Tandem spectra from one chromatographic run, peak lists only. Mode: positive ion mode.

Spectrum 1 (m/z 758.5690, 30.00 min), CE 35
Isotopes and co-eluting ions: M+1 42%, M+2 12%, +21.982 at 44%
strong (>30%): 496.4437 502.3301
medium (5-30%): 221.0459 265.1382 350.2864 422.5015 478.5136 520.5461 554.9460 575.6333 590.0356 596.5692 611.2286 699.2599 714.7508 719.7357 736.3885
weak (<5%): 429.1251

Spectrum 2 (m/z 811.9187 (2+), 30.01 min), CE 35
strong (>30%): 681.0109 736.6428 737.4771
medium (5-30%): 666.7746 680.2059 723.2293 788.9437 794.1129 802.5849 1067.4785 1164.5339 1165.4928 1166.4905 1223.4858
weak (<5%): 728.1165 795.0261 1066.5084 1222.4230

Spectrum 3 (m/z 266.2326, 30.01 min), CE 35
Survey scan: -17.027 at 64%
strong (>30%): 202.0310 237.9826
medium (5-30%): 167.0675 174.0224 249.2684 258.2432
weak (<5%): 138.1407 175.1231 195.1839 202.9094 220.1342 221.0497 222.0696 223.1505 230.2548 248.2265

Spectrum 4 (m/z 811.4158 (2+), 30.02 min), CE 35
strong (>30%): 680.4015 736.9302
medium (5-30%): 666.4354 723.0220 788.3005 789.0230 793.6329 1066.4524 1164.5112 1165.5775 1166.5769 1222.5112
weak (<5%): 727.9908 738.0197 794.4695 802.1161 995.3969 1065.3669

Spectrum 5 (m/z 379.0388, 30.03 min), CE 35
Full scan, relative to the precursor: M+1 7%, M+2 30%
strong (>30%): 309.8982 310.9263

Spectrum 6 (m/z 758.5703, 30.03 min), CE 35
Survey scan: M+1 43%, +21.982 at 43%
strong (>30%): 437.8886 496.2323 502.3652 525.8984 542.8958 575.5814
medium (5-30%): 237.1422 266.8954 281.1483 346.3505 478.3958 520.1524 668.0643 677.4006 700.0885 710.2197 739.9785
weak (<5%): 503.0970

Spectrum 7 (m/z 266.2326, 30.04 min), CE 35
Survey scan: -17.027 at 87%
strong (>30%): 202.0895 238.0115
medium (5-30%): 165.9941 167.0621 174.0781 249.1896 257.3218
weak (<5%): 138.1344 203.2054 221.9809 223.1262 225.2458 248.1622

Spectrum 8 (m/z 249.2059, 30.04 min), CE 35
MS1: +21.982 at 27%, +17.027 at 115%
strong (>30%): 173.1270 189.0965 231.1694
medium (5-30%): 114.9987 116.9684 135.0842 155.1083 165.1245 175.1611 177.1020 193.0921 203.2178 206.8975 219.2231 220.0632 221.1159 235.0936 240.0398

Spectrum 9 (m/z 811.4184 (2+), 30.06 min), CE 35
strong (>30%): 680.3907 736.9016
medium (5-30%): 666.2502 722.7623 788.3088 788.9730 793.7172 1066.4832 1164.5094 1165.5443 1222.5393
weak (<5%): 727.8439 728.4930 737.8950 801.9818 995.5363 1065.4490 1166.5491

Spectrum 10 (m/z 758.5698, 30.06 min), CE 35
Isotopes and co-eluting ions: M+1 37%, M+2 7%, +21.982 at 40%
strong (>30%): 496.2673 502.3923 523.6061 750.7427
medium (5-30%): 281.0849 341.3507 382.7474 428.3769 478.2917 521.5657 557.1361 573.3655 575.3061 636.7709 678.9511 695.2827 727.0962 740.8331

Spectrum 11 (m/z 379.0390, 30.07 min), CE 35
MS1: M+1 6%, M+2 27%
strong (>30%): 310.0148 311.0016

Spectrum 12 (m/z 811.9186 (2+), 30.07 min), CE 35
strong (>30%): 680.9536 737.4562
medium (5-30%): 666.6480 680.1603 722.8283 723.5909 736.6783 788.9872 794.4918 802.6021 1165.5037 1166.4866 1223.5364
weak (<5%): 728.6464 793.7544 1067.5253 1164.5291 1222.4463

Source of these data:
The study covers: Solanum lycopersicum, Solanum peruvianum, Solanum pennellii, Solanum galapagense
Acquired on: LTQ-FT (Thermo Fisher Scientific)
This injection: cultivar: LA1408; tissue: fruit; organism: Solanum galapagense
Dataset: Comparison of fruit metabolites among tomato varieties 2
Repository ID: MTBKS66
